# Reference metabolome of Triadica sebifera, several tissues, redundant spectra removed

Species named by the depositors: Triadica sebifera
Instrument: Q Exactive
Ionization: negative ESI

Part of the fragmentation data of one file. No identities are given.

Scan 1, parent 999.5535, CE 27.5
mass I
71.013 11
89.023 8
101.023 8
111.080 11
197.118 54
211.133 8
291.197 18
309.207 100
397.135 18
415.145 15

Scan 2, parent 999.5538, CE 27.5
mass I
71.013 11
96.959 8
101.023 9
111.080 10
197.118 59
211.133 8
291.197 22
309.207 100
397.135 21
415.146 15

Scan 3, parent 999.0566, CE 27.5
mass I
245.009 18
261.004 29
270.989 26
273.004 35
286.984 19
288.999 18
298.983 32
300.999 100
314.979 18
316.994 63

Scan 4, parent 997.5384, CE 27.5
mass I
71.013 37
89.023 24
96.959 25
197.118 67
289.181 67
291.197 34
307.192 65
309.207 100
397.135 44
415.145 23

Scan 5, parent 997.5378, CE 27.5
mass I
127.076 11
153.091 10
171.102 12
185.117 16
197.118 16
207.102 17
209.118 90
307.191 100
325.202 99
671.327 13

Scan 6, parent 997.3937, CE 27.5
mass I
71.013 15
134.060 26
301.000 21
666.231 14
753.277 19
771.289 65
785.305 17
803.315 100
804.318 15
835.340 25

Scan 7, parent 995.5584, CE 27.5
mass I
71.013 23
89.023 22
101.023 21
113.023 9
121.101 21
165.091 10
235.082 10
293.249 76
397.135 100
415.146 35

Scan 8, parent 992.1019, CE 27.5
mass I
175.039 13
203.034 24
205.050 16
229.015 13
247.025 19
275.020 39
299.991 41
300.999 100
337.020 17
340.010 22

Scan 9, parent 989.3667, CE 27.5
mass I
125.023 5
229.014 6
255.030 6
269.009 12
283.027 7
297.004 5
311.019 10
327.013 8
329.234 6
989.365 100

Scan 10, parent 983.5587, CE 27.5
mass I
71.013 28
89.023 24
96.959 57
101.023 24
197.118 21
281.249 56
293.212 54
309.207 43
397.135 100
415.146 36

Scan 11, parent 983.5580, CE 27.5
mass I
71.013 9
89.023 8
96.959 100
101.023 7
197.118 26
291.197 10
293.212 63
309.207 46
397.135 21
415.145 14

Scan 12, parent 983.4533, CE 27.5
mass I
78.958 4
79.956 5
96.959 100
293.212 4

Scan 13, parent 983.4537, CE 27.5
mass I
78.958 4
79.956 5
96.959 100
197.118 6
293.212 13
309.207 13
397.135 5
415.146 4

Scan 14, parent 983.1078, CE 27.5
mass I
201.019 10
229.014 15
245.009 13
273.004 15
275.020 17
298.983 11
300.999 100
305.030 11
316.994 16
633.073 45

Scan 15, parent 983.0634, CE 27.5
mass I
245.009 19
261.004 18
270.988 21
273.004 29
286.983 15
288.999 20
298.983 42
299.991 14
300.999 100
316.994 55

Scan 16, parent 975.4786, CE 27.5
mass I
88.987 100
89.023 3

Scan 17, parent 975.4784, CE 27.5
mass I
88.987 100
89.023 3

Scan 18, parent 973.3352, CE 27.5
mass I
227.034 5
284.033 6
299.991 35
300.999 15
312.028 14
338.007 9
465.120 6
509.109 7
527.120 8
973.335 100

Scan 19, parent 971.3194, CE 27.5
mass I
116.927 7
298.012 8
299.991 24
300.999 14
324.999 22
326.005 8
352.994 11
354.002 65
525.104 13
971.318 100

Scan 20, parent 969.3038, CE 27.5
mass I
116.927 17
125.023 5
169.013 5
299.991 17
300.999 6
326.978 5
352.993 5
366.003 6
523.089 20
969.301 100

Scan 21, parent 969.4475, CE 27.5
mass I
71.013 23
89.023 24
101.023 16
209.118 100
227.128 24
289.181 29
307.192 31
309.207 18
397.135 36
415.145 18

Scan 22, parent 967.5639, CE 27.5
mass I
71.013 7
89.023 6
101.023 5
195.138 8
223.134 6
275.202 5
293.212 100
294.215 6
397.135 15
415.146 9

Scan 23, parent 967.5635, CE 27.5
mass I
71.013 21
89.023 19
101.023 17
111.080 10
197.118 54
277.217 51
291.197 21
309.207 100
397.135 44
415.146 19

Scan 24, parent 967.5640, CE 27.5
mass I
71.013 24
89.023 20
101.023 16
111.081 13
197.118 59
277.217 58
291.197 24
309.207 100
397.135 46
415.146 21

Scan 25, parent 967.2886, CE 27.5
mass I
125.023 33
151.003 35
169.013 46
211.024 51
271.047 80
300.027 34
301.035 100
445.077 63
483.187 85
521.203 47

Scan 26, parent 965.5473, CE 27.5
mass I
71.013 14
89.023 12
101.023 12
111.080 7
195.138 12
291.197 81
293.212 100
397.135 33
415.146 14
689.339 8

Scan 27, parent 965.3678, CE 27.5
mass I
71.013 10
134.060 21
213.103 11
285.125 13
300.999 8
753.277 17
771.288 100
772.291 12
803.315 61
804.319 8

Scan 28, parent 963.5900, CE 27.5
mass I
71.013 19
89.023 17
101.023 14
171.102 21
211.134 12
229.144 9
255.233 37
327.218 100
397.135 58
415.146 17

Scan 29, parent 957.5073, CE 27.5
mass I
71.013 27
85.028 21
89.023 23
101.023 19
221.118 100
239.129 59
277.217 81
397.135 56
415.149 12
897.487 33

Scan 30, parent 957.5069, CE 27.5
mass I
71.013 21
85.028 19
89.023 18
101.023 17
221.118 100
239.129 62
277.217 61
397.135 39
637.275 13
897.485 29

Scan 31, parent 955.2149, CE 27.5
mass I
137.023 12
147.008 6
165.019 17
175.003 5
202.998 22
208.001 13
209.008 22
246.988 100
401.088 9
433.115 6

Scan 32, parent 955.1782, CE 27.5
mass I
151.003 8
178.997 4
243.030 7
255.030 18
271.025 37
300.027 65
300.999 8
301.035 34
463.088 100
464.092 7

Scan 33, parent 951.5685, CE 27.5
mass I
71.013 14
89.023 14
101.023 10
113.023 6
125.023 6
277.217 45
293.212 100
294.216 5
397.135 36
415.146 10

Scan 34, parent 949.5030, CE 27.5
mass I
71.013 14
89.023 11
96.959 17
101.023 10
171.102 11
209.118 67
225.149 11
341.233 100
397.135 27
415.146 12

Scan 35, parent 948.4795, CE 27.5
mass I
71.001 40
71.005 35
125.024 26
169.013 31
209.117 100
210.121 64
277.216 75
278.219 46
300.998 65
397.136 44

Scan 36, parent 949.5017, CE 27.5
mass I
71.013 12
89.023 11
96.959 26
101.023 7
193.123 8
209.118 62
225.149 14
341.233 100
397.135 25
415.146 10

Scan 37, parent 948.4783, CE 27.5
mass I
71.013 23
89.023 27
125.024 21
169.013 22
209.118 100
210.121 28
277.217 40
278.221 22
300.999 23
397.134 29

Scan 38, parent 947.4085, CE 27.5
mass I
137.060 11
167.107 100
481.152 29
495.169 9
555.189 66
556.191 10
572.155 19
641.225 50
797.303 8
947.408 91

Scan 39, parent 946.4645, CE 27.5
mass I
71.013 45
89.023 39
207.102 100
208.106 56
277.217 92
278.221 72
397.135 37
398.138 41
885.478 42
886.480 81

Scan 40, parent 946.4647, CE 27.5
mass I
71.013 52
109.065 34
116.928 34
207.102 100
209.120 42
225.112 38
277.217 87
278.221 49
397.135 43
886.480 59

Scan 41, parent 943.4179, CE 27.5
mass I
71.013 10
101.023 5
123.008 7
125.023 7
169.013 10
401.181 48
402.185 14
403.187 7
541.229 100
542.232 11

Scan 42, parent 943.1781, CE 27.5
mass I
271.025 26
287.020 10
299.020 10
300.027 16
301.035 9
316.022 26
317.030 14
463.088 37
479.083 100
480.086 10

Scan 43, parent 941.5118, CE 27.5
mass I
71.013 23
89.023 17
101.023 15
113.023 10
195.138 10
223.134 100
277.217 76
379.125 11
397.135 59
415.146 12

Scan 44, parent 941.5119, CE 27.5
mass I
71.013 22
89.023 18
101.023 13
195.139 10
205.123 10
223.134 100
277.217 59
397.135 49
603.266 10
621.274 11

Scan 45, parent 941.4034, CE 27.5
mass I
71.013 11
73.028 3
85.028 6
89.023 4
101.023 10
113.023 5
401.182 100
402.185 7

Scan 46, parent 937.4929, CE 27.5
mass I
71.012 12
89.023 11
99.925 13
116.927 100
209.117 12
211.133 56
277.217 43
397.135 35
609.272 10
937.496 22

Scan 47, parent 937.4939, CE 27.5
mass I
71.013 15
116.928 20
125.023 11
211.133 100
277.217 75
379.126 16
397.135 58
675.357 14
727.396 10
937.495 31

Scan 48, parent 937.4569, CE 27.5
mass I
71.012 12
125.023 10
209.118 79
227.128 18
293.212 100
301.000 9
397.134 51
415.146 16
607.259 11
937.455 23

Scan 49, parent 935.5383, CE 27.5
mass I
71.013 21
96.959 12
171.102 8
201.113 7
220.146 38
221.154 100
236.105 88
293.176 67
309.208 8
397.135 7

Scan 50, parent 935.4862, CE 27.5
mass I
71.013 13
89.023 10
101.023 8
209.118 58
211.133 15
229.144 12
309.207 9
327.218 100
397.135 31
415.146 15

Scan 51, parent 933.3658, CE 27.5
mass I
78.958 5
79.956 4
96.959 100
300.999 5

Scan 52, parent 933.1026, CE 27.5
mass I
245.009 36
270.989 24
271.025 22
273.004 54
298.983 36
300.028 43
300.999 100
301.035 23
316.994 49
615.099 69

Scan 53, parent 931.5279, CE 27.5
mass I
71.013 16
89.023 9
101.023 10
113.023 6
209.117 7
273.171 100
274.174 6
277.217 37
397.135 27
415.146 9

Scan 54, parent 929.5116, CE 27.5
mass I
71.013 16
89.023 12
101.023 12
113.023 7
183.138 8
211.133 100
277.217 63
379.124 12
397.135 47
415.145 10

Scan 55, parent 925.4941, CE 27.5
mass I
71.012 13
179.055 11
209.118 100
227.128 28
281.249 59
379.125 18
397.135 77
415.146 14
679.383 10
925.491 25

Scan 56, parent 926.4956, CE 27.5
mass I
70.925 74
114.056 32
132.841 34
152.011 32
167.973 35
172.025 30
209.118 100
255.230 37
550.453 31
565.043 32

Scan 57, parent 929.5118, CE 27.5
mass I
71.013 17
89.023 11
101.023 12
113.023 8
183.138 8
211.133 100
277.217 49
379.125 9
397.135 37
415.146 9

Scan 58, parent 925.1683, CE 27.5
mass I
95.013 7
107.013 9
123.008 24
125.023 77
139.003 5
166.998 8
168.006 8
169.013 100
773.156 12
925.168 45

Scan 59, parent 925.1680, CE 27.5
mass I
95.013 14
107.013 9
123.008 43
125.023 99
166.998 19
168.006 15
169.013 100
603.135 12
755.147 61
925.166 31

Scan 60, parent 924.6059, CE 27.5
mass I
71.013 25
89.023 28
101.023 17
113.023 9
119.034 13
179.055 8
438.359 18
456.369 8
618.422 100
619.425 10

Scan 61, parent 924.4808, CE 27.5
mass I
71.013 56
89.023 41
101.023 41
207.102 100
208.106 43
255.232 63
256.235 49
397.135 40
863.494 43
864.492 60

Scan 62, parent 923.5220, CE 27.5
mass I
71.013 13
89.023 9
101.023 11
209.118 100
210.121 7
227.128 10
255.233 54
379.123 8
397.135 41
415.144 7

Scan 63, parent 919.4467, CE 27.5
mass I
71.012 23
88.987 22
207.102 29
225.113 67
277.218 54
397.134 27
605.246 29
623.253 27
883.470 100
919.446 41

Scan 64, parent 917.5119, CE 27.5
mass I
71.012 18
89.023 10
101.023 10
125.024 11
129.018 16
209.118 100
227.128 12
277.217 39
397.135 34
415.145 7

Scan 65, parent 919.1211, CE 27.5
mass I
123.008 16
125.023 83
169.013 100
271.024 13
300.027 17
313.056 25
465.067 34
617.078 61
767.108 15
919.119 18

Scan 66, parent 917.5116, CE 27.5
mass I
71.013 21
89.023 15
101.023 19
209.118 100
227.129 16
259.155 9
277.217 67
379.126 11
397.135 49
415.146 12

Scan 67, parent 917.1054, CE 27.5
mass I
125.023 7
169.013 8
255.030 13
271.025 27
300.027 53
300.999 9
301.035 25
463.088 14
615.099 100
616.102 11

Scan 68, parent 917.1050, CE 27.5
mass I
65.002 5
107.013 9
121.028 8
151.003 38
169.013 5
178.998 15
300.999 21
301.035 100
302.038 6
615.099 26

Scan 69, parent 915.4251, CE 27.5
mass I
151.003 8
178.998 5
243.029 10
254.021 4
255.029 5
271.025 45
300.027 46
301.034 12
463.088 100
464.091 7

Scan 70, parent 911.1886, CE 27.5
mass I
227.034 11
243.030 11
255.030 29
271.024 31
284.032 12
285.040 7
300.027 43
301.035 20
447.094 19
463.087 100

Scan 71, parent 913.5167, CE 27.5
mass I
71.013 13
89.023 11
101.023 9
113.023 6
209.118 17
237.149 100
255.160 11
277.217 61
397.135 25
415.145 8

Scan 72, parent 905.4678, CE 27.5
mass I
71.013 28
89.023 11
125.023 11
171.102 15
209.116 10
211.133 100
277.218 52
379.125 20
397.136 68
905.476 29

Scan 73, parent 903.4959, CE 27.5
mass I
71.013 13
125.023 13
169.013 13
195.138 12
209.118 76
227.128 10
277.217 11
295.228 100
397.135 27
415.146 10

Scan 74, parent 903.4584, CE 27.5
mass I
71.013 19
89.023 14
96.959 52
101.023 14
116.928 15
151.112 13
169.123 48
197.118 20
209.118 20
903.461 100

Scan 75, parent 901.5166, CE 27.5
mass I
71.013 22
89.023 15
101.023 13
113.023 7
209.118 100
227.128 12
293.249 63
379.124 6
397.135 38
415.147 9

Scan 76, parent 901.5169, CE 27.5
mass I
71.013 14
89.023 10
101.023 9
113.023 6
209.118 100
227.128 10
293.249 48
379.124 6
397.135 31
415.146 8

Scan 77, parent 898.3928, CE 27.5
mass I
96.959 23
107.013 16
123.008 16
125.023 70
169.013 100
175.024 28
209.118 16
275.020 14
299.992 19
301.000 54

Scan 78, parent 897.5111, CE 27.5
mass I
71.013 100
89.023 20
141.016 23
171.102 51
201.113 20
207.102 20
225.113 17
255.233 77
397.135 41
897.504 17

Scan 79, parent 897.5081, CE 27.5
mass I
71.013 100
89.023 17
101.023 19
171.102 43
207.102 15
221.118 22
255.233 62
277.217 12
397.135 38
897.499 13

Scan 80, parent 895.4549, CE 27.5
mass I
71.013 17
89.023 9
101.023 8
125.024 5
183.138 8
211.133 100
379.124 6
397.135 20
591.266 9
609.277 8

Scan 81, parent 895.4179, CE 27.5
mass I
71.013 100
88.987 20
101.023 17
125.024 15
207.102 39
209.118 16
211.133 80
225.113 41
397.134 31
817.387 23

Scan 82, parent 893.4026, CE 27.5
mass I
71.013 11
73.028 3
85.028 5
89.023 4
101.023 10
113.023 5
177.128 4
401.182 100
402.185 10

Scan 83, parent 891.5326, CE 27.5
mass I
71.013 16
89.023 13
101.023 12
113.023 7
209.118 100
227.129 12
283.264 56
379.126 6
397.135 40
415.146 8

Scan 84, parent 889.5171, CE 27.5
mass I
71.013 16
89.023 14
101.023 13
113.023 8
116.927 16
209.118 100
227.128 12
281.249 65
397.135 39
415.145 9

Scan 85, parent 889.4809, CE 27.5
mass I
71.013 19
89.023 14
101.023 13
113.023 8
125.023 9
171.102 100
277.217 71
379.124 15
397.135 45
415.146 9

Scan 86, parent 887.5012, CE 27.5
mass I
71.013 30
89.023 28
109.065 26
163.112 19
207.102 100
225.113 36
281.249 88
397.134 60
415.145 15
887.500 63

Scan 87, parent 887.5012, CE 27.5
mass I
71.013 17
89.023 14
101.023 13
113.023 7
125.024 6
209.118 100
227.129 12
279.233 60
397.135 40
415.146 9

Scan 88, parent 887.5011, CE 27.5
mass I
71.013 15
89.023 12
101.023 13
113.023 8
125.023 7
209.118 100
227.129 15
279.233 58
397.135 40
415.146 9

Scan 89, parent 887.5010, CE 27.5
mass I
71.013 19
89.023 13
101.023 14
113.023 8
125.023 6
209.118 100
227.128 12
279.233 62
397.135 39
415.146 10

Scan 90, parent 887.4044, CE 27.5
mass I
96.959 100
116.927 30
125.023 10
169.014 9
209.118 48
211.133 30
227.128 10
397.134 20
609.275 11
887.410 17

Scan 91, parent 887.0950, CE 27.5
mass I
65.002 4
107.013 9
121.028 9
151.003 31
169.013 5
178.998 16
300.999 34
301.035 100
302.039 6
585.088 26

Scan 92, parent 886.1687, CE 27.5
mass I
125.023 39
138.019 22
169.013 69
271.025 18
300.028 36
301.034 19
313.057 32
433.077 41
452.083 100
453.086 8

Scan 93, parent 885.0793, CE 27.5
mass I
300.028 3
432.987 4
433.079 4
450.994 100
451.998 11

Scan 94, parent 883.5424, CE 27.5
mass I
61.987 42
71.012 29
101.023 21
109.065 20
163.112 18
207.102 77
225.113 62
277.217 100
327.218 44
397.134 35

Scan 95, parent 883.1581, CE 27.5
mass I
255.030 9
271.025 36
287.020 19
299.020 16
300.027 31
301.034 20
316.022 50
317.030 28
433.078 42
449.072 100

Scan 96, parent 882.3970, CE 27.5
mass I
61.987 100

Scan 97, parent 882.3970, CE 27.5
mass I
61.987 100

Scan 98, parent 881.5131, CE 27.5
mass I
71.012 27
89.023 22
101.023 17
201.113 81
209.118 100
211.133 19
255.233 74
277.217 31
379.123 14
397.135 70

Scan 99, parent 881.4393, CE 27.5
mass I
71.013 16
83.049 7
89.023 13
101.023 12
125.023 9
209.118 100
227.128 11
273.171 100
397.135 35
415.146 10

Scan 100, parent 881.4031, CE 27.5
mass I
71.013 27
101.023 17
125.023 19
169.014 21
169.123 25
197.118 59
209.118 100
301.000 19
849.376 66
881.403 70

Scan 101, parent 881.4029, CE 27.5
mass I
71.013 19
89.023 11
101.023 11
125.023 17
169.013 17
197.118 63
209.118 81
300.999 13
849.376 100
881.403 35

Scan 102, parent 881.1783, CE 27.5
mass I
151.003 5
227.035 4
243.030 8
255.030 21
271.025 38
284.034 4
300.027 96
301.034 23
433.077 100
434.080 8

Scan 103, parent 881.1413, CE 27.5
mass I
255.029 13
271.025 22
298.984 15
299.991 76
300.027 65
301.034 18
314.008 13
315.015 74
433.078 64
447.056 100

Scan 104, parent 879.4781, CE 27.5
mass I
79.956 62
80.964 96
94.980 20
134.974 9
164.985 20
225.007 40
709.384 100
710.388 15
765.412 13
879.478 37

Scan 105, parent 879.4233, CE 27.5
mass I
71.013 21
88.987 9
89.023 14
101.023 10
125.023 14
169.013 17
209.118 100
211.133 74
227.128 14
397.135 32

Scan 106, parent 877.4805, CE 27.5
mass I
69.033 4
71.012 15
89.023 9
101.023 9
113.023 4
179.107 5
197.118 36
209.118 4
255.233 39
877.480 100

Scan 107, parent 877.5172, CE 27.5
mass I
71.013 19
89.023 16
101.023 13
209.118 100
227.128 12
269.249 59
277.216 8
379.123 9
397.135 39
415.145 10

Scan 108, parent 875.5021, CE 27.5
mass I
71.013 17
83.049 6
89.023 15
101.023 12
113.023 7
209.118 100
227.129 11
267.233 58
397.135 35
415.146 7

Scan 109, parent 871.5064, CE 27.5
mass I
96.959 6
99.925 10
116.927 100
117.928 7
171.102 8
209.118 11
253.092 5
289.181 9
307.191 7
327.218 24

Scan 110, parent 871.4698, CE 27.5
mass I
71.013 16
89.023 17
101.023 12
116.927 37
125.023 7
209.118 100
227.129 10
263.202 49
397.135 35
415.146 9

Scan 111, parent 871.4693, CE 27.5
mass I
71.013 16
89.023 13
101.023 9
113.023 4
151.112 13
169.123 40
213.112 7
277.217 32
397.136 7
871.470 100

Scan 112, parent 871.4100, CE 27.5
mass I
71.012 21
89.023 14
96.959 33
101.023 13
125.023 12
211.133 100
397.134 43
591.270 14
609.274 19
871.407 24

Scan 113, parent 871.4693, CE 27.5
mass I
71.013 18
89.023 14
101.023 12
113.023 5
125.024 5
151.112 11
169.123 78
213.113 10
277.217 19
871.470 100

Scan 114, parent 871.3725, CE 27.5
mass I
71.012 59
89.023 38
96.959 55
101.023 32
169.013 41
207.102 77
211.133 100
225.113 56
397.135 56
817.384 29

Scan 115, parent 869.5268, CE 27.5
mass I
96.959 57
116.927 18
171.102 13
193.123 11
197.118 40
225.149 16
253.093 28
291.197 17
309.207 62
341.233 100

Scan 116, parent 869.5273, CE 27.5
mass I
96.959 25
171.102 19
193.123 10
197.118 44
211.134 15
225.149 15
253.093 27
291.197 27
309.207 63
341.233 100

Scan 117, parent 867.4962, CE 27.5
mass I
71.012 18
89.023 14
101.023 13
113.024 8
125.023 8
171.102 100
235.082 6
255.233 75
379.125 18
397.135 46

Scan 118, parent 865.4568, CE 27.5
mass I
96.992 10
141.016 100
209.118 29
227.128 4
277.217 14
